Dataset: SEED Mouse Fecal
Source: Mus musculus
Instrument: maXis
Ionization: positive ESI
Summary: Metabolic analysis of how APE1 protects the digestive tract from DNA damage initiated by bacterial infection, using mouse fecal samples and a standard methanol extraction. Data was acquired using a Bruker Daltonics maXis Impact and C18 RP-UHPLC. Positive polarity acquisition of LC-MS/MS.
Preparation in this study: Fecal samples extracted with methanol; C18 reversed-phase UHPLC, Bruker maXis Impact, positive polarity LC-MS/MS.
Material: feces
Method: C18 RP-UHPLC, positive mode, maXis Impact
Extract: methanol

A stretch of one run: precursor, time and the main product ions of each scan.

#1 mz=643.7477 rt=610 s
643.745:100 195.091:5 123.038:5 641.414:4 641.912:4 329.149:4 181.075:3 137.051:3 641.314:3 641.558:3 640.414:3 179.060:2 640.916:2 642.147:2 200.945:2 193.077:2 255.114:2 211.085:2 209.071:2 641.495:2 237.100:2 197.072:2 325.148:2 207.092:2 221.103:2 165.048:2 313.149:2 253.132:1 177.085:1 627.386:1 311.134:1 641.265:1 557.482:1 103.009:1 253.098:1 369.183:1

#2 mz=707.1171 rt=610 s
707.118:100 123.037:3 200.945:3 691.698:3 704.434:2 329.148:2 226.943:2 691.946:2 703.441:2 197.070:2 691.450:2 255.113:1 223.086:1 137.051:1 703.958:1 211.086:1 703.701:1 705.457:1 351.166:1 705.421:1 692.444:1 703.199:1 336.912:1 181.076:1 313.145:1 675.169:1 705.343:1 158.958:1 403.182:1 692.202:1 267.114:1 195.091:1 221.109:1 253.096:1

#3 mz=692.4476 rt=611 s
692.447:100 226.945:4 181.078:3 123.038:3 675.171:3 237.104:3 675.425:2 137.054:2 674.917:2 197.072:2 216.916:2 329.145:2 223.087:2 311.136:1 675.671:1 195.090:1 183.056:1 271.103:1 680.693:1 385.174:1 269.128:1 387.191:1 179.063:1 327.171:1 689.440:1 689.321:1 235.125:1 629.523:1

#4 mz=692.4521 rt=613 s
692.453:100 123.038:3 675.176:3 329.150:3 226.946:2 675.427:2 255.114:2 193.079:2 387.187:2 674.924:2 675.678:1 323.140:1 237.103:1 211.089:1 216.919:1 137.053:1 181.080:1 197.075:1 200.945:1 385.175:1 293.166:1 680.702:1 195.094:1 690.556:1 689.447:1 311.140:1

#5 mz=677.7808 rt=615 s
677.781:100 675.179:7 200.948:6 675.427:5 674.930:5 123.039:3 664.170:3 675.682:3 137.055:2 197.074:2 663.919:2 336.919:2 181.082:2 675.498:1 226.947:1 329.151:1 629.091:1 642.414:1 664.429:1 237.102:1 675.550:1 389.242:1 255.114:1 195.097:1 447.285:1 675.927:1 179.101:1 438.284:1

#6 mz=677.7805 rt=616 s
677.781:100 200.948:9 675.179:6 675.432:5 123.039:4 675.678:4 674.922:3 197.074:3 336.924:2 255.117:2 629.086:2 664.178:2 137.054:2 181.079:2 675.937:2 369.186:2 329.150:2 295.148:1 209.072:1 223.090:1 642.165:1 226.947:1 237.107:1 179.067:1 283.112:1 675.555:1 313.156:1 195.097:1 251.124:1 279.110:1

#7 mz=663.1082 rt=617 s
663.106:100 123.039:5 226.946:5 255.118:4 329.155:3 209.073:3 661.484:3 181.078:2 158.961:2 237.105:2 325.155:2 197.075:2 200.948:2 165.085:2 195.096:2 137.053:2 183.061:2 403.186:2 223.092:2 320.858:2 253.101:2 271.111:2 179.064:1 283.109:1 419.303:1 313.154:1 323.141:1 267.115:1 661.398:1

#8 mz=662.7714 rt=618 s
662.773:100 123.039:5 329.153:4 193.080:4 137.055:4 255.114:3 226.946:3 209.073:3 251.122:3 197.075:3 237.106:3 659.508:3 181.081:3 660.422:2 223.091:2 660.552:2 642.166:2 642.657:2 158.960:2 211.092:2 267.121:2 200.949:2 341.155:2 195.096:2 271.106:2 139.071:2 325.161:2 183.059:2 235.128:2 343.170:2 179.100:2 163.068:1 323.142:1

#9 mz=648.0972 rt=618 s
648.096:100 123.039:5 255.115:5 181.081:5 237.103:4 329.149:4 585.510:3 629.089:3 630.909:3 137.054:3 628.756:3 645.488:3 631.403:3 629.425:3 193.082:3 197.077:3 132.984:3 209.074:2 586.515:2 645.550:2 646.530:2 179.065:2 341.151:2 311.143:2 239.122:2 195.096:2 557.489:2 645.411:2 223.090:2 327.140:1 307.149:1 313.156:1 211.091:1 235.125:1 285.125:1 251.121:1

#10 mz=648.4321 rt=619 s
648.431:100 123.040:4 181.080:3 329.151:2 585.513:2 645.535:2 195.095:2 137.054:2 237.106:1 645.493:1 255.114:1 211.091:1 646.543:1 631.405:1 341.149:1 631.158:1 311.141:1 197.075:1 629.419:1 251.122:1 345.150:1 313.157:1 629.084:1 239.084:1 183.058:1 165.048:1 221.112:1 586.519:1 223.089:1 271.108:1 631.647:1 191.064:1 631.904:1

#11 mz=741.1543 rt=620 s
741.155:100 739.241:29 739.490:25 738.991:18 200.949:3 123.039:3 737.491:3 739.349:2 739.613:2 728.235:2 739.575:2 738.484:2 255.116:2 209.075:2 195.094:2 267.116:2 329.155:2 137.056:1 739.417:1 323.141:1 237.105:1 385.177:1 181.079:1 253.100:1 251.123:1

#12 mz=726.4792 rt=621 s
726.479:100 123.039:3 181.080:3 226.948:2 722.961:2 295.146:2 685.423:2 686.424:2 329.152:2 221.112:2 255.119:2 195.096:2 137.055:2 711.947:2 425.209:1 369.182:1 711.704:1 197.073:1 691.462:1 251.121:1 237.103:1 267.117:1 381.183:1 723.471:1 669.570:1 209.077:1 689.946:1 723.202:1
